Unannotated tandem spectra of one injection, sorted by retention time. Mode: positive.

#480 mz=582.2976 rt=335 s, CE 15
120.080 51
129.101 100
146.066 45
194.146 47
199.108 61
256.130 100
264.138 43
465.221 47
473.218 53
510.608 90
510.831 51
526.120 64
539.239 43
555.226 59
563.259 82
563.352 49
573.801 53
574.774 46

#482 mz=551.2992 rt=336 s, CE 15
102.056 56
104.053 65
110.072 27
120.082 29
129.102 100
198.127 39
199.104 47
199.109 34
240.135 29
268.134 27
275.208 29
303.097 61
355.194 38
484.219 29
507.750 33
543.737 46
544.245 31
551.299 89

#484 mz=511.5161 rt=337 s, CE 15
112.088 53
115.087 32
120.083 29
127.089 29
129.103 45
141.069 27
183.077 26
208.107 46
243.130 28
296.081 29
296.091 29
316.858 34
442.078 36
455.191 29
482.491 28
502.266 30
507.008 51
511.509 100

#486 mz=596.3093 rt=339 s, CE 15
115.086 60
116.072 82
129.103 100
175.123 55
208.114 68
310.154 64
312.768 66
394.976 62
402.704 61
426.867 62
463.921 59
477.412 60
516.781 59
538.593 61
548.295 65
564.290 98
567.233 74
579.062 67

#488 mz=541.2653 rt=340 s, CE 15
129.102 100
133.062 60
136.074 80
155.120 100
169.135 46
185.094 44
195.115 54
236.809 43
238.254 42
240.136 52
341.679 51
347.667 49
425.715 46
449.725 47
487.253 61
511.274 61
520.247 50
527.190 45

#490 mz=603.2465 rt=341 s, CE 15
225.170 11
235.120 11
307.159 12
328.107 11
374.208 13
384.208 12
389.189 18
390.191 19
437.515 11
453.931 12
526.732 13
528.248 11
556.172 12
560.593 12
573.266 100
596.753 12
598.038 12
601.561 15

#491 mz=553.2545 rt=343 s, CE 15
112.074 74
136.063 68
136.067 65
141.101 62
232.119 75
272.129 65
286.702 69
334.029 72
363.746 58
397.246 92
399.987 71
402.202 64
406.886 59
407.155 69
415.154 78
436.250 100
507.260 73
538.900 59

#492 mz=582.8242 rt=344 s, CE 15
110.072 100
127.088 38
129.103 55
157.097 48
240.095 36
319.194 53
423.199 52
491.706 57
525.619 47
526.250 76
541.905 37
550.029 35
552.793 42
573.742 33
575.943 34
576.600 34
577.919 41
578.289 48

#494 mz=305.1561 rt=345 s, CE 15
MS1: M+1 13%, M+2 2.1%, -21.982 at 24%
144.010 1
207.877 1
209.869 1
305.156 100

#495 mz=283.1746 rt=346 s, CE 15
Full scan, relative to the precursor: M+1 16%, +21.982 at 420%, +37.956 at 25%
103.052 19
132.079 18
143.058 17
146.084 15
155.059 42
156.058 27
156.072 21
157.075 17
159.092 79
171.079 26
172.084 18
184.087 65
186.100 36
197.096 16
213.223 16
214.096 100
214.101 38
242.096 34

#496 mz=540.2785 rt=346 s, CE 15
120.080 59
155.116 100
185.093 56
197.128 66
199.080 51
254.004 65
284.139 57
296.120 57
319.687 53
332.061 68
341.182 60
347.687 57
391.015 53
440.722 48
492.934 50
498.190 48
503.757 45
508.619 57

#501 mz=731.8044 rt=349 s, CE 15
371.678 15
453.919 11
537.734 12
637.757 12
648.359 12
659.701 12
675.299 12
703.318 15
710.839 25
712.070 12
723.283 29
723.297 29
723.786 23
723.800 16
723.824 12
724.561 12
726.367 12
731.805 100

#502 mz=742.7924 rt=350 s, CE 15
213.091 12
299.066 11
592.231 15
641.536 13
645.870 15
647.301 12
649.317 11
654.340 12
667.879 12
677.932 19
685.284 12
719.280 12
731.844 13
734.284 27
735.826 16
737.720 15
738.347 13
742.794 100

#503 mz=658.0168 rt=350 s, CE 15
111.058 48
129.103 79
174.021 60
185.091 53
325.193 54
516.252 60
545.229 69
581.528 71
586.007 71
586.662 57
601.686 56
604.604 50
618.349 100
619.287 64
638.265 60
646.848 55
652.291 52
653.103 52

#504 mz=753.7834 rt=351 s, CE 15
475.869 59
552.264 54
625.798 86
631.245 52
640.794 54
645.293 56
659.013 52
665.049 56
705.617 72
718.656 68
721.545 98
721.789 100
721.959 65
729.194 60
734.345 54
739.811 69
744.253 57
753.779 69

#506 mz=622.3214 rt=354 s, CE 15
110.069 14
129.103 100
130.048 17
130.106 17
147.075 16
167.083 15
183.150 14
196.079 14
209.089 18
213.088 18
222.122 23
240.132 36
341.144 13
614.295 14
617.807 15
617.820 21
618.059 13
622.319 66

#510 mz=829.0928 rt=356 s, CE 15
129.102 3
201.123 3
226.968 6
476.050 4
483.065 100
484.070 15
599.169 3
632.717 3
786.387 6
823.757 5
829.095 38

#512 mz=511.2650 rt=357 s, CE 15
110.073 30
120.083 69
129.102 33
139.088 39
157.100 41
174.802 28
234.086 48
284.102 27
440.210 34
450.995 30
466.234 30
479.756 46
484.210 27
492.689 29
507.030 38
507.261 35
508.276 27
511.267 100

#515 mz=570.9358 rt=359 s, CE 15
110.072 38
129.102 100
191.079 32
208.141 36
209.143 31
241.071 42
273.163 32
359.171 36
393.659 31
509.747 34
513.221 37
526.030 41
533.704 33
552.306 31
559.250 32
563.269 33
565.156 34
565.599 38

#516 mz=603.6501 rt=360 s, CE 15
129.070 65
133.061 72
160.076 65
199.070 60
200.141 60
238.129 65
401.221 65
501.113 100
527.234 95
560.661 67
577.832 61
579.293 65
584.928 66
585.233 85
588.307 89
590.251 72
591.259 59
596.282 67

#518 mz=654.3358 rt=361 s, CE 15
101.073 33
129.100 100
129.104 44
157.095 27
179.162 36
183.073 36
195.074 25
195.112 52
230.116 31
240.138 24
348.018 45
571.817 52
577.289 32
605.940 38
610.983 27
642.947 30
649.120 38
650.087 55

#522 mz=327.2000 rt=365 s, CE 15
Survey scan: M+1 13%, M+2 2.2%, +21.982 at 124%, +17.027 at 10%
123.066 40
142.066 93
164.932 45
183.095 47
209.101 61
209.124 72
209.870 100
219.094 52
223.154 57
224.835 61
227.883 69
228.117 41
249.163 48
254.011 47
255.095 76
263.172 48
273.137 73
311.048 41

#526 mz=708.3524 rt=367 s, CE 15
129.102 82
130.050 29
212.800 39
348.184 30
465.187 30
504.299 41
511.549 38
583.970 32
631.793 37
643.738 28
662.569 38
670.232 28
673.309 29
678.364 43
686.321 27
693.301 30
696.682 66
708.348 100

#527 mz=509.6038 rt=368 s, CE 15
110.070 98
120.080 53
129.100 46
136.063 100
176.014 39
212.100 71
268.097 40
302.114 39
339.017 52
380.310 62
390.438 66
395.979 38
429.245 39
436.238 39
438.202 73
439.210 71
469.747 45
493.283 98

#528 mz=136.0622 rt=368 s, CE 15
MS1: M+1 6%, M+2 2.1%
119.037 100
136.064 90

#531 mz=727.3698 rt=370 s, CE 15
141.104 24
156.077 21
169.097 36
189.083 26
240.101 34
279.147 28
297.155 49
500.269 36
593.313 31
642.346 30
655.345 72
655.688 100
656.014 64
656.354 28
673.442 22
679.345 22
701.332 22
705.088 23

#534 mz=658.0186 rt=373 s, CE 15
110.074 49
129.103 47
185.093 45
191.076 63
346.875 87
388.677 46
432.126 47
470.566 61
535.435 50
542.738 50
586.335 58
595.292 66
615.254 47
622.794 87
636.299 100
640.253 53
641.975 52
658.017 68

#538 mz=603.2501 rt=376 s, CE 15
110.071 46
110.076 34
129.101 100
211.146 36
338.132 35
413.760 45
419.194 34
431.230 36
434.189 33
517.245 42
571.350 42
574.926 35
581.320 49
592.848 60
593.756 37
594.260 32
596.609 60
603.243 37

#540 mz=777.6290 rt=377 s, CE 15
112.040 77
129.103 76
176.072 59
199.073 73
277.179 61
435.187 84
533.737 69
571.580 58
634.283 89
636.445 90
642.297 60
644.303 95
654.842 84
716.862 59
719.338 100
728.321 80
764.304 69
764.551 59

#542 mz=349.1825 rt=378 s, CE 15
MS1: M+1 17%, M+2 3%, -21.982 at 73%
111.985 2
119.035 2
136.061 30
137.065 4
164.060 2
177.101 2
189.815 4
204.831 3
204.837 2
214.075 2
223.891 2
266.808 2
274.098 3
300.812 2
305.823 2
317.037 2
337.655 2
349.182 100

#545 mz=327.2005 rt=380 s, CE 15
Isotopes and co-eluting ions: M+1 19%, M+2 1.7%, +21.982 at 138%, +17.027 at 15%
129.102 98
132.905 48
140.015 97
141.064 75
207.130 47
208.041 39
209.875 100
210.875 52
217.119 38
230.828 45
236.038 45
258.085 48
265.978 42
268.110 47
269.326 42
272.989 46
290.053 39
298.361 42

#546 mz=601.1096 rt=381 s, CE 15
101.071 69
110.070 52
129.103 94
136.078 58
168.080 55
240.130 51
244.127 67
487.257 51
488.576 100
551.798 66
571.278 50
578.814 51
583.905 51
588.992 80
589.284 67
597.058 90
597.591 56
599.272 48

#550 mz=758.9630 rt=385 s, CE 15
209.090 58
240.130 58
316.113 78
363.142 55
515.263 54
564.280 53
622.323 57
631.596 71
639.597 65
661.335 59
686.018 52
708.372 56
710.323 78
730.873 72
733.687 54
735.360 92
755.778 91
757.392 100

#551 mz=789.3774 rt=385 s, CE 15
191.039 7
388.194 6
462.277 14
492.292 10
710.310 6
711.328 7
715.340 29
716.357 7
727.334 23
727.352 18
728.347 28
745.354 47
746.352 6
746.364 8
779.368 11
779.701 14
779.875 8
789.382 100

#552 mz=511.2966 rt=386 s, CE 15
108.058 7
110.072 8
116.072 15
136.073 6
141.004 8
156.079 6
158.093 15
219.126 9
225.173 13
237.123 8
311.190 9
333.067 7
367.149 7
409.111 6
451.998 6
495.259 7
507.336 6
511.296 100

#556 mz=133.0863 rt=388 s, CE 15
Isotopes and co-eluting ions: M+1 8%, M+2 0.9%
121.834 61
122.528 59
131.042 100

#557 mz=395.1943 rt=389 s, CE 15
110.071 80
113.071 52
115.086 77
136.037 48
166.990 54
198.085 57
199.109 100
215.081 54
223.110 74
226.005 51
255.787 48
275.121 52
330.913 62
339.724 62
356.187 68
373.684 81
385.717 78
395.198 75

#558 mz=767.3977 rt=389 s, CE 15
199.073 6
316.710 5
490.243 7
541.797 6
656.560 6
667.338 7
680.410 6
687.752 7
723.387 5
724.787 5
725.381 5
742.093 8
742.272 6
746.434 6
747.865 5
763.749 5
765.083 8
767.395 100

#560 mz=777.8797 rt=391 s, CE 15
110.074 62
227.064 82
275.114 53
288.119 77
316.114 76
377.232 72
520.184 51
702.251 61
711.046 50
713.966 56
725.858 51
728.370 84
746.119 60
758.404 60
760.369 51
765.367 73
772.660 79
773.376 100

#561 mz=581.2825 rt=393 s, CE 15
133.064 47
136.077 52
158.101 39
203.121 43
226.118 35
274.026 40
360.164 35
454.963 49
468.285 34
516.739 33
538.756 64
542.240 35
554.947 34
559.718 58
571.976 38
573.800 32
574.747 100
576.750 43

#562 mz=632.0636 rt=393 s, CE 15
110.070 54
129.101 75
136.075 55
154.051 63
155.082 84
180.079 55
451.896 67
459.691 60
491.241 52
533.926 56
583.989 61
586.814 54
591.841 62
598.237 76
610.302 55
626.307 100
628.576 97
629.042 61

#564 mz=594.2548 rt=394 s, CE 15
125.108 25
129.099 29
130.049 34
141.070 31
163.093 29
226.154 29
290.092 34
390.747 32
441.168 30
453.220 23
545.545 27
557.727 24
560.212 24
562.744 34
572.240 49
575.254 32
590.182 41
594.261 100

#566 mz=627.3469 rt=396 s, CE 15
129.103 8
525.810 18
526.312 23
539.315 7
574.313 15
574.814 14
583.310 7
583.324 10
583.823 10
584.331 8
596.341 13
596.822 9
597.320 7
605.325 18
605.336 43
605.841 28
606.339 6
627.347 100

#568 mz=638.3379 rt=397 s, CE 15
129.102 4
475.295 5
524.239 4
536.799 5
537.300 5
556.288 4
579.246 4
585.799 9
586.305 5
594.311 100
594.815 76
595.315 29
607.324 5
616.325 25
616.824 17
617.330 4
618.222 5
638.337 7

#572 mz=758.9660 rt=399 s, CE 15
112.090 63
115.088 59
129.101 77
212.998 60
227.067 78
268.128 93
283.141 61
310.179 58
316.112 100
345.225 77
387.151 76
662.830 63
727.148 80
729.857 71
737.864 63
737.946 67
746.790 89
753.621 66

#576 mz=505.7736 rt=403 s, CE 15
127.052 26
127.086 41
136.062 62
136.078 28
167.082 35
181.060 27
342.134 27
355.132 30
387.450 50
396.110 29
405.226 40
424.849 33
448.233 49
449.229 39
449.236 100
449.735 47
460.238 32
473.226 60

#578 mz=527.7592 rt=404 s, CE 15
101.073 32
110.072 100
115.086 39
138.003 30
147.114 31
194.097 30
215.110 36
238.066 29
255.147 31
265.140 33
349.123 33
354.210 34
411.723 28
457.208 33
470.713 43
474.923 35
501.274 49
506.233 64

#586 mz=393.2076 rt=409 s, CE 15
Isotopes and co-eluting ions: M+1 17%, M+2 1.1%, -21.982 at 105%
129.102 1
219.096 1
295.048 1
393.208 100

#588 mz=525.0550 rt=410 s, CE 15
110.072 54
112.088 44
129.103 100
136.060 44
136.073 57
155.083 43
183.145 43
383.247 67
419.932 50
457.717 48
461.772 69
462.220 40
483.763 44
490.218 41
496.219 56
501.276 40
505.732 52
506.701 63

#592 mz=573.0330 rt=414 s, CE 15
101.072 25
120.082 31
129.102 50
230.117 21
238.948 21
262.160 23
385.207 32
426.171 21
511.261 68
511.510 28
520.235 22
537.283 28
556.309 23
562.035 27
567.774 21
569.275 27
570.573 35
573.037 100

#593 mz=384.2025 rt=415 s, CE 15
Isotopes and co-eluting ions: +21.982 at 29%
116.069 31
120.082 55
129.104 36
133.085 100
158.094 45
165.124 29
176.983 30
212.094 29
224.070 34
228.000 48
249.916 32
253.170 29
263.304 28
293.078 28
314.168 33
348.662 32
371.229 50
372.199 35

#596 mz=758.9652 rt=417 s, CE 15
129.103 79
227.066 77
240.133 49
245.080 43
316.110 100
387.150 47
521.243 44
686.347 54
700.231 43
707.724 54
713.643 43
727.784 42
736.653 42
744.673 41
746.706 57
754.097 43
754.798 63
755.353 56

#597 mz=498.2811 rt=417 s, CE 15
102.058 39
103.055 35
110.069 53
110.074 60
129.103 100
136.060 32
136.075 64
154.069 31
252.135 43
317.146 31
327.854 42
340.963 35
348.840 44
454.757 40
454.934 37
457.965 60
465.262 35
495.812 39

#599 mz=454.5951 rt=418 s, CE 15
129.102 100
136.075 97
141.103 41
171.115 39
195.088 44
209.092 42
213.125 48
214.098 46
219.129 43
243.086 42
262.243 43
298.841 62
302.120 43
339.789 39
374.659 54
387.725 78
425.221 43
439.108 47

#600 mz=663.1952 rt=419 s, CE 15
110.071 46
129.103 100
217.259 35
437.153 73
532.231 34
551.291 37
555.260 34
566.192 60
590.268 58
623.276 34
625.971 39
634.340 34
640.966 47
646.322 49
649.645 33
655.754 46
659.324 38
660.477 43

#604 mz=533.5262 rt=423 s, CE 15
110.070 47
129.102 100
195.043 41
209.092 36
209.097 36
244.129 37
340.188 31
397.179 34
399.245 38
429.705 59
464.204 37
486.761 30
498.339 30
504.255 36
508.333 31
513.286 52
524.258 35
529.787 34

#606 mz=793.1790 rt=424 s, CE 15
129.101 91
368.120 63
387.146 71
474.171 75
540.291 87
577.959 71
652.540 74
707.356 74
714.064 71
727.301 70
749.320 100
749.354 65
756.388 64
764.862 79
769.340 92
771.857 63
780.619 90
789.381 71

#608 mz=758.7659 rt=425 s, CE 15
102.056 40
112.040 58
129.103 83
130.051 36
133.061 76
143.118 45
169.099 99
189.092 52
227.067 100
245.077 68
270.110 38
286.100 40
316.109 66
316.117 60
583.339 38
734.953 39
747.043 46
758.777 40

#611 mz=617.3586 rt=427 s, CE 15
110.069 12
110.074 21
120.081 15
129.102 19
136.075 23
207.115 11
254.149 12
258.145 10
399.235 11
483.254 11
552.273 20
578.706 11
585.755 14
594.269 15
594.769 14
599.921 10
613.990 11
617.357 100

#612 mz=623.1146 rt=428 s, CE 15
115.051 60
129.066 100
129.103 96
157.095 62
236.011 82
238.121 74
441.125 59
480.744 84
510.255 67
529.215 65
574.100 60
577.586 64
583.925 65
594.334 60
601.791 99
604.598 82
606.288 64
606.927 81

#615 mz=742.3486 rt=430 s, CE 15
129.100 53
209.091 57
350.141 55
641.717 76
675.785 54
676.297 62
677.622 53
687.693 51
688.649 50
694.545 84
698.961 76
716.391 100
719.069 63
720.824 83
729.340 50
735.295 59
735.345 54
742.359 58

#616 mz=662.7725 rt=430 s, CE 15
110.071 66
129.102 63
398.686 49
437.152 75
543.226 53
550.286 55
555.994 52
566.190 63
586.576 58
599.921 100
637.934 51
640.967 52
642.308 61
645.298 51
648.314 53
657.328 70
658.938 70
659.324 88

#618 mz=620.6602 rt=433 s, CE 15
110.072 100
129.104 71
172.111 27
226.117 43
272.133 24
326.172 37
478.291 24
514.930 24
520.281 25
550.295 44
565.298 38
573.251 32
575.661 25
588.884 32
593.289 27
596.303 40
615.183 34
620.660 26

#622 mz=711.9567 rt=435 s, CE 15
129.103 100
197.093 64
507.219 45
531.212 41
569.249 52
641.287 66
643.660 54
664.531 53
671.447 94
672.351 49
676.781 49
682.297 43
685.631 55
686.301 63
707.228 55
707.359 46
709.352 59
710.181 71

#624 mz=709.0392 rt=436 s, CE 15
102.056 66
110.073 48
116.070 67
129.101 77
492.263 48
640.347 55
669.009 51
671.195 65
672.719 60
686.367 72
686.864 100
687.367 63
689.787 63
695.909 64
700.968 58
701.320 49
702.857 65
706.353 58

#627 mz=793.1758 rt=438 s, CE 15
129.103 100
227.066 59
316.111 69
577.335 53
672.294 54
700.644 53
701.482 63
703.852 54
731.103 58
732.039 76
772.154 59
779.011 55
780.818 58
785.216 92
785.729 79
786.270 70
789.369 53
790.578 64

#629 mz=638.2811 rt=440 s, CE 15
110.071 67
129.100 74
129.105 100
428.014 49
525.747 45
542.977 50
559.240 47
568.556 50
571.299 64
586.961 52
587.257 48
603.989 47
616.332 49
618.110 52
620.831 45
626.969 81
632.794 52
634.990 45

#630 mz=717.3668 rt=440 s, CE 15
110.072 100
128.069 37
129.103 49
136.077 44
235.116 51
504.253 47
610.666 37
645.686 56
648.249 56
651.852 47
659.071 83
662.279 41
670.109 44
672.858 37
679.104 56
683.887 36
693.293 42
701.335 49

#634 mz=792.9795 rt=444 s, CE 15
110.073 24
355.194 39
486.182 23
725.202 24
738.703 27
755.563 24
759.426 39
768.833 23
776.369 25
779.888 36
781.977 24
785.162 26
788.079 25
788.732 31
789.566 24
789.585 100
790.382 23
791.376 39

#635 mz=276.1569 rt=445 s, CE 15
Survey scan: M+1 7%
122.998 3
128.064 8
141.073 4
171.037 7
173.049 7
183.035 3
201.046 100
202.049 18
264.069 4
265.086 4

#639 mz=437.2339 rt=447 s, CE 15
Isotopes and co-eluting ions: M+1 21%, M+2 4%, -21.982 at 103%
437.233 100

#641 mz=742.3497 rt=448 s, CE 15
110.071 41
129.104 55
136.076 59
155.089 42
171.075 47
498.933 49
558.176 45
660.323 41
664.282 41
671.858 43
703.842 42
712.681 46
719.755 46
721.324 43
730.300 43
732.390 44
739.190 41
742.355 100

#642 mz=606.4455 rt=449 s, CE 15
102.055 51
110.073 86
126.056 36
129.100 89
129.104 100
218.076 34
226.114 45
453.244 41
456.211 39
532.238 38
555.272 41
555.294 41
579.589 34
587.428 45
591.278 35
601.857 40
602.826 43
604.832 58

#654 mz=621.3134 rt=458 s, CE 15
129.067 7
129.103 100
139.085 7
155.084 7
195.075 8
195.110 10
208.110 7
213.086 15
213.092 7
217.081 9
222.125 12
223.067 8
226.118 16
240.135 10
572.147 7
574.880 8
592.497 7
597.332 7

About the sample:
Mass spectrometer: Waters SYNAPT G2-S
